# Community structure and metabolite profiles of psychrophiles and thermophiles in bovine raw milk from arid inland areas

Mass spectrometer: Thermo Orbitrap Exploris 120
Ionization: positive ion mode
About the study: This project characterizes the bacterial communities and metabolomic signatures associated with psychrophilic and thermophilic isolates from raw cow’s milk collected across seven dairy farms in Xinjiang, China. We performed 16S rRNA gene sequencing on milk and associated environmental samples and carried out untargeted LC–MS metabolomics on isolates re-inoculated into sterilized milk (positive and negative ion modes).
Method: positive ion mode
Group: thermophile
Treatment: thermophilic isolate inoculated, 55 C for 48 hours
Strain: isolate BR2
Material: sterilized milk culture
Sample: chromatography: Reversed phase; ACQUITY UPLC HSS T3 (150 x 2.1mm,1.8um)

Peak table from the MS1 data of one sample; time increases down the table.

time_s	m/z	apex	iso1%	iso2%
409	751.403	2.8e5	-	-
409	695.511	2.6e5	-	-
409	339.209	2.2e5	-	-
409	383.710	2.1e5	-	-
409	722.480	1.9e5	-	-
409	972.616	1.4e5	-	-
409	239.150	1.4e5	-	-
409	963.588	1.3e5	-	-
410	844.015	2.2e5	-	-
410	598.420	1.6e5	-	-
410	800.619	1.1e5	-	-
410	111.969	1.7e5	-	-
410	407.347	2.4e5	-	-
410	702.508	1.4e5	-	-
410	612.761	1.4e5	-	-
410	854.711	5.0e5	-	-
410	109.522	4.9e5	-	-
410	235.170	3.9e5	-	-
410	399.267	3.9e5	-	-
410	578.439	3.5e5	-	-
410	325.331	3.2e5	-	-
410	843.813	2.8e5	-	-
410	321.168	2.3e5	-	-
410	343.150	1.8e5	-	-
410	181.989	1.4e5	-	-
411	396.372	2.4e5	-	-
411	326.198	2.2e5	-	-
411	793.552	1.7e5	-	-
411	231.125	1.3e5	-	-
411	303.182	3.9e5	-	-
411	341.362	2.5e5	-	-
411	421.249	2.5e5	-	-
411	352.250	1.6e5	-	-
411	122.097	1.4e5	-	-
411	469.315	1.3e5	-	-
411	912.765	1.1e5	-	-
412	283.264	4.0e5	-	-
412	388.803	3.3e5	-	-
412	363.698	2.6e5	-	-
412	130.534	2.5e5	-	-
412	354.411	2.2e5	-	-
412	700.647	2.0e5	-	-
412	596.978	1.9e5	-	-
412	550.385	1.6e5	-	-
412	226.952	1.5e5	-	-
412	445.122	1.4e5	-	-
412	802.690	1.4e5	-	-
412	538.622	1.2e5	-	-
412	647.954	1.1e5	-	-
412	847.813	3.2e5	-	-
412	343.212	2.9e5	-	-
412	789.621	2.8e5	61	-
412	578.940	2.5e5	-	-
412	843.613	2.1e5	-	-
412	406.330	1.7e5	-	-
412	114.066	1.6e5	-	-
412	116.071	1.3e5	-	-
412	278.249	2.7e5	-	-
412	790.573	1.8e5	-	-
412	392.342	1.4e5	-	-
412	598.086	1.4e5	-	-
412	768.558	3.5e5	-	-
412	781.765	2.3e5	-	-
412	678.454	1.8e5	-	-
412	843.414	1.6e5	-	-
412	709.482	1.6e5	63	-
412	559.519	1.6e5	-	-
412	350.278	1.5e5	-	-
412	569.926	1.4e5	-	-
412	858.428	1.2e5	-	-
413	409.384	4.3e5	-	-
413	778.565	2.7e5	-	-
413	375.122	2.0e5	-	-
413	542.123	1.8e5	-	-
413	369.353	1.7e5	-	-
413	570.548	1.6e5	-	-
413	853.671	1.5e5	-	-
413	544.547	1.5e5	-	-
413	487.362	1.4e5	-	-
413	712.492	1.4e5	-	-
413	761.221	1.2e5	-	-
413	653.477	1.7e5	-	-
413	597.396	1.6e5	-	-
413	130.050	1.4e5	-	-
413	112.967	1.2e5	-	-
413	265.253	1.2e5	-	-
413	864.217	3.4e5	-	-
413	345.742	3.3e5	-	-
413	539.167	3.0e5	-	-
413	862.233	2.6e5	-	-
413	713.521	1.9e5	-	-
413	509.586	1.8e5	-	-
413	817.657	1.8e5	-	-
413	879.518	1.5e5	-	-
413	139.964	1.3e5	-	-
413	684.166	1.1e5	-	-
414	496.474	1.8e5	-	-
414	613.095	1.6e5	-	-
414	163.039	1.5e5	-	-
414	746.544	1.4e5	-	-
414	111.522	2.5e5	-	-
414	583.744	2.0e5	-	-
414	339.290	1.4e5	-	-
414	170.118	2.8e5	-	-
414	367.247	2.6e5	-	-
414	398.844	2.4e5	-	-
414	172.134	2.4e5	-	-
414	648.462	2.0e5	-	-
414	158.154	2.0e5	-	-
414	704.522	1.8e5	-	-
414	848.611	1.7e5	-	-
414	780.974	1.8e5	-	-
414	334.312	1.7e5	-	-
414	727.400	1.5e5	-	-
414	700.499	1.5e5	-	-
414	257.268	1.4e5	-	-
415	159.970	5.1e5	-	-
415	226.160	2.7e5	-	-
415	539.130	2.6e5	-	-
415	429.374	1.8e5	-	-
415	346.244	1.7e5	-	-
415	153.091	1.5e5	-	-
415	155.994	1.4e5	-	-
415	183.989	1.4e5	-	-
415	473.346	1.4e5	-	-
415	788.673	1.4e5	-	-
415	554.444	1.3e5	-	-
415	699.643	1.1e5	-	-
415	553.511	1.9e5	-	-
415	793.050	1.5e5	-	-
415	123.092	1.4e5	-	-
415	186.982	1.2e5	-	-
415	429.320	1.2e5	-	-
415	352.250	1.5e5	-	-
415	971.459	1.4e5	-	-
415	768.637	1.3e5	-	-
415	526.521	1.0e5	-	-
416	691.513	4.2e5	-	-
416	947.747	2.8e5	-	-
416	661.461	2.2e5	-	-
416	844.408	2.1e5	-	-
416	199.181	1.7e5	-	-
416	972.614	1.6e5	90	-
416	207.018	1.5e5	-	-
416	352.751	1.4e5	-	-
416	639.217	1.3e5	-	-
416	427.395	2.8e5	-	-
416	455.503	2.7e5	-	-
416	123.965	2.1e5	-	-
416	239.150	1.7e5	-	-
416	676.979	1.3e5	-	-
416	682.635	1.2e5	-	-
416	100.510	4.0e5	-	-
416	131.975	2.5e5	-	-
416	722.509	2.3e5	-	-
416	485.856	2.0e5	-	-
416	286.275	2.0e5	-	-
416	103.956	1.9e5	-	-
416	230.141	1.8e5	-	-
416	536.439	1.7e5	-	-
416	337.275	1.4e5	-	-
416	559.519	1.3e5	-	-
416	381.353	1.3e5	-	-
416	215.126	1.3e5	-	-
416	777.569	1.2e5	-	-
416	596.475	2.9e5	-	-
416	638.217	2.4e5	-	-
416	421.734	2.1e5	-	-
416	746.546	1.8e5	-	-
416	583.411	1.4e5	-	-
416	772.034	1.4e5	-	-
416	399.309	1.2e5	-	-
417	598.421	2.1e5	-	-
417	858.828	2.0e5	-	-
417	859.418	1.6e5	-	-
417	544.547	1.5e5	-	-
417	377.325	1.5e5	-	-
417	678.482	2.5e5	-	-
417	113.017	2.2e5	-	-
417	835.611	1.8e5	-	-
417	647.118	1.7e5	-	-
417	102.128	1.4e5	-	-
417	855.022	1.7e5	-	-
417	728.469	1.6e5	-	-
418	299.259	4.1e5	-	-
418	946.744	3.9e5	-	-
418	376.322	3.7e5	-	-
418	541.123	3.1e5	-	-
418	704.522	2.4e5	-	-
418	373.761	1.9e5	-	-
418	911.754	1.9e5	-	-
418	680.623	1.5e5	-	-
418	731.492	1.2e5	-	-
418	396.457	4.7e5	33	-
418	849.634	2.0e5	-	-
418	596.977	2.0e5	-	-
418	383.710	1.7e5	-	-
418	612.761	1.5e5	-	-
418	538.621	1.5e5	-	-
418	692.519	1.5e5	-	-
418	114.066	1.4e5	-	-
418	640.591	1.3e5	-	-
418	139.988	2.9e5	-	-
418	410.473	2.0e5	-	-
418	186.981	1.9e5	-	-
418	556.157	1.8e5	-	-
418	801.686	1.7e5	-	-
418	359.242	1.6e5	-	-
418	741.447	2.2e5	-	-
418	816.591	2.0e5	-	-
418	481.388	1.8e5	-	-
419	781.764	2.7e5	-	-
419	658.512	1.9e5	-	-
419	639.409	1.8e5	-	-
419	397.348	1.4e5	-	-
419	761.222	1.4e5	-	-
419	634.455	4.4e5	45	-
419	172.134	3.5e5	-	-
419	769.557	3.0e5	-	-
419	595.383	2.6e5	-	-
419	747.047	2.4e5	-	-
419	972.614	1.9e5	-	-
419	188.129	1.7e5	-	-
419	410.387	1.5e5	-	-
419	558.903	4.4e5	-	-
419	848.011	3.3e5	-	-
419	556.424	3.3e5	-	-
419	909.547	2.3e5	-	-
419	152.995	2.3e5	-	-
419	864.415	2.3e5	-	-
419	778.360	1.9e5	-	-
419	691.157	1.7e5	-	-
419	496.422	1.5e5	-	-
420	974.776	2.9e5	-	-
420	782.957	2.6e5	-	-
420	401.220	2.5e5	-	-
420	715.430	2.4e5	-	-
420	442.398	2.2e5	-	-
420	327.252	2.1e5	-	-
420	389.305	2.0e5	-	-
420	369.353	1.7e5	-	-
420	656.620	1.7e5	-	-
420	817.657	1.6e5	-	-
420	918.726	1.6e5	-	-
420	783.811	1.6e5	-	-
420	597.396	1.5e5	-	-
420	561.113	3.8e5	-	-
420	521.119	2.8e5	-	-
420	131.534	2.6e5	-	-
420	369.393	2.4e5	-	-
420	180.990	2.0e5	-	-
420	894.727	1.8e5	-	-
420	172.957	1.6e5	-	-
420	421.733	1.5e5	-	-
420	847.616	4.0e5	-	-
420	551.356	3.7e5	-	-
420	972.697	3.1e5	-	-
420	769.061	2.7e5	-	-
420	364.359	2.5e5	-	-
420	859.619	2.5e5	-	-
420	130.534	2.4e5	-	-
420	615.183	2.0e5	-	-
420	437.379	2.0e5	-	-
420	138.996	1.9e5	-	-
420	752.406	1.9e5	-	-
420	340.395	1.9e5	-	-
420	584.475	1.7e5	-	-
420	790.570	1.6e5	-	-
420	712.236	1.5e5	-	-
420	862.033	4.4e5	-	-
420	376.205	3.8e5	-	-
420	747.537	2.8e5	-	-
420	862.624	2.6e5	-	-
420	840.408	2.5e5	-	-
420	975.778	2.5e5	-	-
420	484.474	2.4e5	-	-
420	853.599	2.4e5	-	-
420	124.093	1.8e5	-	-
420	104.107	1.7e5	-	-
420	772.033	1.6e5	-	-
420	594.685	1.6e5	-	-
420	398.387	1.4e5	-	-
421	360.979	3.4e5	-	-
421	651.485	3.3e5	75	-
421	855.714	3.3e5	-	-
421	781.965	3.1e5	-	-
421	841.199	1.9e5	-	-
421	458.350	4.5e5	-	-
421	844.805	2.4e5	-	-
421	589.520	2.4e5	-	-
421	503.378	1.8e5	-	-
421	375.252	4.8e5	-	-
421	676.475	3.6e5	-	-
421	864.217	3.3e5	-	-
421	139.003	3.1e5	-	-
421	971.460	2.9e5	-	-
421	381.353	1.8e5	-	-
422	749.024	4.3e5	-	-
422	560.305	3.6e5	-	-
422	414.323	3.2e5	-	-
422	412.367	2.9e5	-	-
422	601.519	2.5e5	-	-
422	274.275	2.5e5	-	-
422	876.692	2.2e5	-	-
422	586.438	1.7e5	-	-
422	270.107	5.2e5	-	-
422	654.465	5.0e5	-	-
422	269.139	4.6e5	-	-
422	559.405	3.3e5	-	-
422	844.213	3.0e5	-	-
422	487.361	1.9e5	-	-
422	513.335	5.0e5	64	-
422	674.001	3.7e5	-	-
422	319.300	3.4e5	-	-
422	424.453	2.6e5	-	-
422	111.522	2.4e5	-	-
422	429.320	1.8e5	-	-
422	709.483	1.7e5	-	-
422	613.095	1.7e5	-	-
422	180.990	1.6e5	-	-
422	843.814	3.2e5	-	-
422	781.564	3.0e5	-	-
422	274.101	2.8e5	-	-
422	790.572	2.5e5	-	-
422	769.562	2.4e5	-	-
422	473.346	2.1e5	-	-
422	640.591	2.0e5	-	-
422	226.181	1.8e5	-	-
423	771.036	3.8e5	71	-
423	793.551	2.8e5	-	-
423	840.407	2.6e5	-	-
423	750.408	2.5e5	-	-
423	369.393	1.9e5	-	-
423	578.940	1.8e5	-	-
423	155.994	1.6e5	-	-
423	862.033	4.6e5	-	-
423	653.963	4.6e5	-	-
423	632.450	4.3e5	-	-
423	972.699	3.4e5	99	-
423	864.016	3.3e5	-	-
423	697.989	3.2e5	-	-
423	971.209	3.1e5	-	-
423	581.418	3.0e5	-	-
423	656.441	2.8e5	-	-
423	703.509	2.8e5	-	-
423	182.191	2.4e5	-	-
423	488.330	2.3e5	-	-
423	561.380	2.3e5	-	-
423	556.927	2.1e5	-	-
423	949.572	1.4e5	-	-
423	675.977	4.4e5	-	-
423	629.974	2.9e5	-	-
423	746.545	2.6e5	84	-
423	384.209	1.8e5	-	-
424	228.233	4.9e5	-	-
424	859.619	4.0e5	-	-
424	480.267	4.0e5	-	-
424	575.378	2.6e5	-	-
424	409.442	2.2e5	-	-
424	527.400	2.1e5	-	-
424	373.761	2.0e5	-	-
424	909.498	3.8e5	60	-
424	858.427	3.7e5	-	-
424	444.303	2.4e5	-	-
424	749.624	2.0e5	-	-
424	290.622	2.6e5	-	-
424	537.391	2.3e5	-	-
424	123.092	2.0e5	-	-
424	114.066	1.7e5	-	-
424	295.174	5.1e5	-	-
424	355.247	4.4e5	-	-
424	457.282	4.0e5	-	-
424	337.202	3.7e5	-	-
424	778.564	3.6e5	-	-
424	771.037	3.0e5	-	-
424	678.454	2.1e5	-	-
424	817.658	1.7e5	-	-
424	113.017	1.5e5	-	-
425	308.259	5.0e5	-	-
425	570.423	4.4e5	40	-
425	394.318	3.8e5	-	-
425	163.991	2.8e5	-	-
425	111.522	2.4e5	-	-
425	207.018	1.7e5	-	-
425	388.359	3.8e5	-	-
425	360.328	3.8e5	-	-
425	614.449	2.9e5	-	-
425	118.528	2.9e5	-	-
425	254.249	2.4e5	-	-
425	539.166	2.2e5	-	-
425	725.387	2.2e5	-	-
425	601.519	2.2e5	-	-
425	855.221	2.1e5	-	-
425	483.374	2.1e5	-	-
425	339.233	3.2e5	-	-
425	780.975	2.4e5	-	-
425	396.372	2.3e5	-	-
425	130.534	1.8e5	-	-
425	858.629	1.8e5	-	-
425	501.378	1.7e5	-	-
